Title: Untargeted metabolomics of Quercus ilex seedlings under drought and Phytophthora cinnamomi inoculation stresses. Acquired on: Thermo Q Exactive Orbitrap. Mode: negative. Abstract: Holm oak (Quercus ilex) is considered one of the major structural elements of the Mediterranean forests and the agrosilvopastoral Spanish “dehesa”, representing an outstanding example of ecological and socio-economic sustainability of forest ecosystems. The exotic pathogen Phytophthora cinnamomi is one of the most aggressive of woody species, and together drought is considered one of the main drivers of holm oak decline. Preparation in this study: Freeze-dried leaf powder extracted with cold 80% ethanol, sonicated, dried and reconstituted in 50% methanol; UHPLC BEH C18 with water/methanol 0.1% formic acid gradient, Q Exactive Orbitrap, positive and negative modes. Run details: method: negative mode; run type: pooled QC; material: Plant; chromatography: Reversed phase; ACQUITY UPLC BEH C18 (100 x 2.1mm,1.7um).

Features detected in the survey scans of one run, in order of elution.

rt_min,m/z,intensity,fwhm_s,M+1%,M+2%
9.03,154.9735,4.2e6,19,-,-
9.03,693.3849,3.6e6,3,38,-
9.03,761.3724,2.5e6,3,-,-
9.03,977.4340,1.9e6,3,57,21
9.03,893.4301,1.8e6,4,61,-
9.03,927.4045,1.8e6,3,56,21
9.03,93.4985,1.3e6,3,-,-
9.03,93.4967,1.1e6,4,-,-
9.03,913.3889,7.3e5,3,-,-
9.03,93.6100,5.8e5,4,-,-
9.03,93.6082,5.5e5,7,-,-
9.05,627.2630,2.1e6,8,33,-
9.05,250.9644,1.0e6,20,-,-
9.05,208.0978,5.9e5,3,-,-
9.05,204.9705,5.9e5,15,-,-
9.06,269.1215,2.6e6,3,17,-
9.06,91.4603,7.6e5,7,-,-
9.06,535.3482,5.5e5,5,34,-
9.07,446.2673,3.3e6,4,22,-
9.07,384.2671,1.7e6,3,27,32
9.07,462.2834,1.4e6,3,-,-
9.07,89.0243,1.2e6,12,-,-
9.07,445.2441,8.7e5,3,-,-
9.07,466.2261,6.3e5,3,-,-
9.07,548.2290,5.9e5,3,-,-
9.07,178.9777,4.8e5,125,-,-
9.10,679.4055,3.2e6,3,40,-
9.10,747.3961,1.2e6,4,53,-
9.11,763.3880,2.7e6,4,46,-
9.11,575.3067,6.7e5,4,-,-
9.13,112.9816,3.3e6,9,-,-
9.13,117.9286,2.1e6,14,-,-
9.13,339.2536,7.7e5,4,-,-
9.14,115.9205,4.6e6,4,-,-
9.14,349.2147,3.7e6,3,-,-
9.14,693.3848,3.3e6,3,38,-
9.14,309.2069,2.2e6,4,21,-
9.14,78.9589,1.8e6,15,-,-
9.14,761.3724,1.1e6,3,-,-
9.14,351.2116,9.8e5,3,-,-
